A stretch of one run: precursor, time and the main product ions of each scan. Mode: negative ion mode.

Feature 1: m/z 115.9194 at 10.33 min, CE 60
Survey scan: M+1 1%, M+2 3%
99.9244 100
100.9245 6
115.9194 14

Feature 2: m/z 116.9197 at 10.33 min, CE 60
99.9244 100
100.9245 14

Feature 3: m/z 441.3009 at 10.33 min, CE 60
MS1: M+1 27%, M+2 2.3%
121.0644 20
149.0600 100
185.8924 11
410.9316 12

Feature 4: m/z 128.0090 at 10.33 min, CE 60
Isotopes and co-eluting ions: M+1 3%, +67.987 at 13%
54.3727 57
67.2961 53
78.6912 57
83.6305 62
104.2935 64
115.6681 68
128.0089 100

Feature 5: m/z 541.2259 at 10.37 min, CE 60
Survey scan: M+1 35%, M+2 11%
59.0507 3
63.9049 3
79.9520 3
99.9244 100
100.9246 6
115.9194 14
116.9023 4
116.9271 21
256.0708 4
405.2335 4

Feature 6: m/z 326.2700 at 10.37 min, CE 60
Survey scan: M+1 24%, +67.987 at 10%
88.0388 10
99.9244 82
100.9324 6
115.9194 19
116.9273 100

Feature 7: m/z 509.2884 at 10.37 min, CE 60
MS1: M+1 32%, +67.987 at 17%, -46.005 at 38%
128.0260 25
149.0600 100
186.0129 22
230.8681 24
377.9738 25

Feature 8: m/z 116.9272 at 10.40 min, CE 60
99.9245 100
100.9246 14
116.9272 10

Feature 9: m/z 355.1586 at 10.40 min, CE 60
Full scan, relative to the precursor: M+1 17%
61.9867 7
99.9244 100
114.9307 4
115.9196 9
116.9275 59

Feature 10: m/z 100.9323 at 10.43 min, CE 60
99.9245 100
100.9246 8
100.9323 7
100.9597 1

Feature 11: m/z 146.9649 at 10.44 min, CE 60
61.9869 100

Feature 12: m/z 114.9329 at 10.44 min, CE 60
97.9299 8
99.9244 100

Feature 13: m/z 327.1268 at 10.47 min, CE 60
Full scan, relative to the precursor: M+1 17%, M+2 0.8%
56.0468 2
95.0486 3
99.9243 100
115.9192 16
116.9272 93
117.9275 3

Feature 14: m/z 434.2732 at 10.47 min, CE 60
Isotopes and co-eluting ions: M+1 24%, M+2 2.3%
61.9865 68
66.9114 70
200.0291 77
218.2159 77
358.4199 100

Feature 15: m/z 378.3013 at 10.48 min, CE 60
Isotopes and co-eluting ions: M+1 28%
61.9871 67
99.9245 100
116.0703 85
144.9224 63
201.1789 70

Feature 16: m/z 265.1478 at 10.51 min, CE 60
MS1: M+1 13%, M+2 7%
61.9868 9
79.9559 23
95.9507 3
96.9587 100

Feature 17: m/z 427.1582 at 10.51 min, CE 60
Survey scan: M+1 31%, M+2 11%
99.9244 100
100.9319 6
115.9193 36
116.9272 34

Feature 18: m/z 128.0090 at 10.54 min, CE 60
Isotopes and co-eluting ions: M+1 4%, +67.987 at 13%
50.0341 59
50.9564 51
99.3717 65
99.9241 100
107.6431 65

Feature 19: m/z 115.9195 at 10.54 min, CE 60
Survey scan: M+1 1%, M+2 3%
99.9244 100
100.9245 6
115.9194 15

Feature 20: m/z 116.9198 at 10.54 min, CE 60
99.9244 100
100.9245 14

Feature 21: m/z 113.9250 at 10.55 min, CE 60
97.9299 100
113.9250 16

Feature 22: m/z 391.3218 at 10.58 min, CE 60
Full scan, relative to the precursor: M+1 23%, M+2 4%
67.0710 13
81.0331 100
122.0362 29
255.2796 16
281.2256 16
369.0293 18
391.3220 69

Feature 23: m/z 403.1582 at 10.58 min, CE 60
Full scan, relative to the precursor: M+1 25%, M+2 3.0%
68.9979 6
81.9601 6
99.9243 100
115.9194 8
116.9276 63
128.8269 6
304.0944 7
320.7541 8
351.3300 7

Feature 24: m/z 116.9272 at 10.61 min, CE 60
99.9244 100
100.9245 15
116.9272 10

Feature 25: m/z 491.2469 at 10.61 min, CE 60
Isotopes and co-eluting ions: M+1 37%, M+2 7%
79.9558 15
86.0443 2
96.9582 3
99.9244 100
100.9247 4
109.0283 3
115.9192 16
123.0074 7
137.0233 11
173.7960 3
361.0175 3
391.7477 3

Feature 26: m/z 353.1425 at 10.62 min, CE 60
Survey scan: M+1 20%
60.9825 3
96.9588 2
99.9244 100
100.9243 3
100.9320 3
115.9193 15
116.9272 99
117.9271 5

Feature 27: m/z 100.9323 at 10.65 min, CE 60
99.9244 100
100.9246 9
100.9322 8
100.9596 1

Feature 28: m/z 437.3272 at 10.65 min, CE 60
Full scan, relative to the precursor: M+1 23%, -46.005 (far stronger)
62.8989 23
99.9243 58
115.9199 33
116.9272 100
164.1343 25
401.7295 27

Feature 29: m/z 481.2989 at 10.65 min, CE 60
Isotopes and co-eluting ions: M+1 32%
99.9244 91
116.9273 100
339.9942 14
377.4497 14

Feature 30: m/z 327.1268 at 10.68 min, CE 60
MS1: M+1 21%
63.0749 6
66.9696 7
79.1074 6
99.0093 7
99.9245 100
115.9189 8
116.9272 91
149.1378 7
294.6877 8

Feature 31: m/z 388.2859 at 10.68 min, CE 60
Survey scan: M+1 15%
61.9867 100
63.0330 67
108.0621 73
183.0243 77
204.2256 83

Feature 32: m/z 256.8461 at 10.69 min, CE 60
50.4313 5
55.5597 5
92.3429 11
99.9245 100
116.9271 69
126.5546 6
193.5566 6

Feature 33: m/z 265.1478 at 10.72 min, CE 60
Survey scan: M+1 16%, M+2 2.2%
61.9868 8
79.9559 22
95.9507 4
96.9587 100
99.9242 3

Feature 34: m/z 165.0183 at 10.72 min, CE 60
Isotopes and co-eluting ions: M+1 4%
54.1762 36
66.1675 32
81.9619 42
85.8088 35
91.0307 41
92.3408 100
100.2494 40
122.1316 43
132.4057 45
139.6713 44

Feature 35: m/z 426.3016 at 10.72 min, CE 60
55.9499 12
56.9551 13
99.9242 100
115.9195 29
116.9276 21
279.9917 17
353.8830 17
374.9803 16

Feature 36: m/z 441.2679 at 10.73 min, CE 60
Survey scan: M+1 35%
61.9868 7
73.9061 5
79.9558 13
96.9587 100
229.9706 6
286.3034 6

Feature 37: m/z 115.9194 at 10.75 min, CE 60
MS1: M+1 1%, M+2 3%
99.9244 100
100.9245 5
115.9194 8

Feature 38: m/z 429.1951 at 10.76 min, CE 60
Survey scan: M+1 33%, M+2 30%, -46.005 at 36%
72.9903 12
99.9242 100
100.9322 12
111.1390 11
115.9195 69
116.9271 62
200.1709 13
244.3000 13
390.0893 13

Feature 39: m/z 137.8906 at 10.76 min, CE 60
54.0416 7
56.9845 6
58.0392 6
65.0380 6
72.8801 6
93.0329 63
99.9244 100
100.9244 47
101.9227 15
137.8908 13

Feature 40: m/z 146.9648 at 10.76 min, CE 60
61.9869 100

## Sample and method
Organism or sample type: Rattus norvegicus
Instrument: Thermo Q Exactive Orbitrap
Run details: time: 2 weeks; treatment: Rhododendron molle extract; material: feces; health: CCl4-induced liver fibrosis; dose: 0.07875 g/kg body weight; concentration: 0.07875g/kg (body weight)
Data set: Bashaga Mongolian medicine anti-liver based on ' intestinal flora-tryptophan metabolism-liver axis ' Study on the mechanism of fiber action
